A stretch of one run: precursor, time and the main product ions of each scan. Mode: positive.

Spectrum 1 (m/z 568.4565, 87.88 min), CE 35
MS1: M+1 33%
368.3766	100

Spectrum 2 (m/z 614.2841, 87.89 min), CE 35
345.1310	13
371.9595	15
381.2760	17
441.2418	14
515.3509	12
525.5954	17
554.3204	19
555.4390	12
567.5099	14
581.5699	34
585.8963	25
595.4831	100
596.3943	22
597.3204	14

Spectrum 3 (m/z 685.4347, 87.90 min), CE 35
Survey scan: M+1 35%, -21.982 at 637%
355.3256	10
441.5424	12
464.7307	10
497.3419	9
597.5081	14
625.5609	22
630.9969	9
639.3568	14
641.3616	9
643.7491	16
649.5522	27
666.5904	40
667.4238	100
672.6657	12

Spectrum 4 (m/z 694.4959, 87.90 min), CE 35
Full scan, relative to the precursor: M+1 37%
607.3290	8
608.4383	5
663.3989	96
664.5027	100

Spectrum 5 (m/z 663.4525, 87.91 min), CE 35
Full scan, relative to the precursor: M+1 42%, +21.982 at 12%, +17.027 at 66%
495.4095	6
551.3422	51
607.3691	100

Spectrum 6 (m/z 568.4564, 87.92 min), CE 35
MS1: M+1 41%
368.3603	100

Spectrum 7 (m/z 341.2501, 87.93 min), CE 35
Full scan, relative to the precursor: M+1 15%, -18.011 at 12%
121.0087	4
135.1328	5
247.3119	8
299.2177	3
305.3162	4
323.2338	100

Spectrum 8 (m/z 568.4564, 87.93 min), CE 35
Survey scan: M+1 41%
311.3318	9
368.4057	100

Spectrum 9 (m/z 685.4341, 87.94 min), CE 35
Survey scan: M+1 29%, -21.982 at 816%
303.8553	10
430.0560	10
435.8293	15
440.8523	14
467.2881	14
469.3298	12
497.3947	10
581.5077	10
626.6147	10
641.3543	11
648.9669	32
666.5807	54
667.4271	100
668.5892	19

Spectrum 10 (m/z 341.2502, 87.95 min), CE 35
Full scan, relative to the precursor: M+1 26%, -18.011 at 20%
121.0598	4
135.0694	6
173.0019	3
247.2620	8
323.2572	100

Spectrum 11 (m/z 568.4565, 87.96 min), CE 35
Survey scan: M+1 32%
311.3531	10
368.4497	100

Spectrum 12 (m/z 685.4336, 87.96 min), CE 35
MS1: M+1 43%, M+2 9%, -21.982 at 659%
295.1236	23
313.2353	19
342.2317	19
412.9559	19
415.3561	21
433.3115	17
518.8986	38
571.3925	32
627.6736	33
639.4893	47
656.6866	25
666.9069	100
667.7518	28
676.1490	18

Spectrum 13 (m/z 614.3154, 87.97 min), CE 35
381.3181	16
396.1775	10
438.9832	13
441.4241	13
455.5488	10
501.9575	16
521.7751	10
534.6034	10
578.1827	17
585.4380	11
586.0441	11
595.4510	100
596.4139	50
597.0758	14

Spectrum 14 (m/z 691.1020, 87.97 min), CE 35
375.4224	26
436.8969	20
475.2214	22
486.4294	22
504.7391	33
534.0474	25
575.8931	25
603.7690	20
619.4850	28
627.5371	23
644.9431	38
646.5782	20
648.8787	21
672.7197	100

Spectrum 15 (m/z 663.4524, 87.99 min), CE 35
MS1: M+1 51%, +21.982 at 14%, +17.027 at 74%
495.3552	5
496.4614	3
551.3687	41
552.3500	29
607.3758	100
608.3798	65

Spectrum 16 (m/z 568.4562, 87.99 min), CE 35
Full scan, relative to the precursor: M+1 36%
311.3200	11
312.3687	3
368.3820	100

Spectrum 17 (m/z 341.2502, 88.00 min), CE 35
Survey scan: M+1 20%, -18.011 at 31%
121.0935	5
135.1458	4
247.2530	9
299.2646	4
305.3212	5
323.2771	100

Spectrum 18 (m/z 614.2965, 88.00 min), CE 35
307.2888	12
336.8983	12
345.2590	12
367.2136	14
481.2327	21
501.5281	11
553.1961	19
555.6102	25
567.4487	18
568.4485	35
577.6031	12
581.4891	19
595.4195	40
596.4252	100

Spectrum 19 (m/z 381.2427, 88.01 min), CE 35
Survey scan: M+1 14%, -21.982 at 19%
293.0288	3
321.2411	4
323.3538	5
362.2605	4
363.3126	100

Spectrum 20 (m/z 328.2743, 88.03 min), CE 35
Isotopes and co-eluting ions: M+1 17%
111.0964	3
128.8336	5
143.0504	3
154.8297	3
213.0964	3
214.1833	5
227.1476	4
228.1659	3
249.2383	4
250.2268	5
292.2336	4
309.2473	29
310.3187	100

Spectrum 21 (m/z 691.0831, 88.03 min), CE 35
321.1122	26
349.3850	28
425.2362	40
473.2679	28
481.4925	27
503.5778	22
627.3702	25
630.5296	32
631.6535	22
633.7098	58
653.1089	22
654.3802	34
672.5030	100
673.4164	59

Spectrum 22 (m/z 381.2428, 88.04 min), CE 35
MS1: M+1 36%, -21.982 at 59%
321.2671	4
323.2520	3
353.2019	4
363.2671	100
372.0355	4

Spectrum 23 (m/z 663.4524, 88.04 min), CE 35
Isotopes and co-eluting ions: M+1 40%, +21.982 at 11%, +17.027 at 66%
496.3376	3
497.2661	3
551.5027	13
552.3711	39
553.4560	26
607.4843	12
608.3558	100
609.3864	69
647.5331	5

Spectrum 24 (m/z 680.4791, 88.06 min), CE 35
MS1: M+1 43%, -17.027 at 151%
406.7492	13
479.9800	16
495.6721	26
540.0925	21
595.6062	23
606.2794	18
618.5836	16
633.4531	19
636.9258	20
639.5687	18
647.7237	14
662.1732	100
662.9147	59
663.5648	19

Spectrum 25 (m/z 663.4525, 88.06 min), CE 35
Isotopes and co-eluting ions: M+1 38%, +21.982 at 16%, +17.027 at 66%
495.2948	5
551.3218	42
552.3630	22
607.3596	100
608.3710	47

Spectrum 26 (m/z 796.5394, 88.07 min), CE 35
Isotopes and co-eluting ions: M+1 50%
277.2788	17
278.7471	4
303.2558	5
309.1650	9
321.1871	4
555.9203	3
667.1794	14
735.2426	4
750.3118	5
751.6375	3
761.1650	4
778.2768	7
779.4283	100

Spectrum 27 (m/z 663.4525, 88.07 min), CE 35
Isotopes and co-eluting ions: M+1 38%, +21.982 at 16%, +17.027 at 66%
496.4844	5
551.3826	13
552.3632	46
553.3993	36
607.5908	15
608.5092	100
609.4295	81
646.9523	4
647.5759	5

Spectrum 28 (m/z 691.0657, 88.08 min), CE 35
380.9495	11
405.8158	14
433.4611	12
434.3853	19
491.4526	11
527.3591	12
531.2525	13
631.5729	25
644.6951	29
647.8217	12
655.6811	17
656.5990	11
672.3857	84
673.5024	100

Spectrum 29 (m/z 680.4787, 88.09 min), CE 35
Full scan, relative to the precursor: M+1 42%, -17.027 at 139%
309.3631	13
324.3542	15
335.7499	14
364.3900	15
466.5621	17
606.6606	31
633.8295	38
634.8389	24
644.1984	25
648.5148	13
661.4638	36
662.7093	100
663.7357	38
671.6491	19

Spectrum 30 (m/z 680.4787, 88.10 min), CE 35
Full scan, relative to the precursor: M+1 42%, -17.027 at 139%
399.2598	8
473.1925	10
537.1430	8
544.2087	11
551.5045	9
565.2512	11
607.8094	9
619.7500	10
621.4091	16
637.4344	7
645.1420	11
662.4906	9
663.5751	100
664.5740	8

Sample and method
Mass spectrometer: LTQ-FT (Thermo Fisher Scientific)
This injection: a blank or control run
Title: LC-MS analysis of parsley
Repository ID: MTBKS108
